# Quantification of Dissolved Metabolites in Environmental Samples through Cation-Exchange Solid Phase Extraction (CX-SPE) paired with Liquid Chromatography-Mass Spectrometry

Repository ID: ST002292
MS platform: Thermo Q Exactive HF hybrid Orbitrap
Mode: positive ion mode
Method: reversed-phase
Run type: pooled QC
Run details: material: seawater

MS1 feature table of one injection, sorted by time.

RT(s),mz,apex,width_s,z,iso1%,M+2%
178,186.044,1.1e5,5,-,-,-
178,262.050,1.1e5,5,-,-,-
178,121.557,1.0e5,5,-,-,-
178,229.122,7.0e4,4,-,-,-
178,145.017,5.6e4,4,-,-,-
178,236.222,4.9e4,5,-,-,-
178,247.085,4.5e5,4,1,9,-
178,145.122,1.7e5,5,-,-,-
178,263.058,1.1e5,5,-,-,-
178,222.502,8.0e4,4,-,-,-
178,130.086,6.7e4,6,-,-,-
178,252.198,2.6e5,4,-,-,-
178,101.097,2.0e5,5,-,-,-
178,142.123,1.0e5,5,-,-,-
178,149.023,1.9e5,2,-,-,-
178,142.572,4.7e4,5,-,-,-
179,211.144,1.1e5,4,-,-,-
180,149.023,1.7e5,2,-,-,-
181,151.091,1.9e5,2,-,-,-
181,391.285,4.2e5,1,1,25,-
181,197.097,3.7e5,2,1,19,-
181,447.347,2.6e5,1,-,-,-
181,149.023,2.5e5,15,-,-,-
181,436.343,1.0e5,1,-,-,-
182,152.098,5.0e4,3,-,-,-
182,197.097,4.5e5,3,1,11,-
182,159.052,6.2e4,2,-,-,-
182,141.983,4.7e4,11,-,-,-
183,150.085,3.8e5,4,-,-,-
183,151.091,3.6e5,3,1,11,-
183,261.143,5.7e4,30,-,-,-
183,196.091,4.3e5,4,-,-,-
183,101.060,9.3e4,10,-,-,-
183,129.055,8.7e4,4,-,-,-
183,219.079,4.8e4,4,-,-,-
183,218.073,4.8e4,4,-,-,-
183,158.549,4.8e4,3,-,-,-
184,102.533,4.6e4,4,-,-,-
184,125.060,8.9e4,7,-,-,-
185,186.149,9.6e4,7,-,-,-
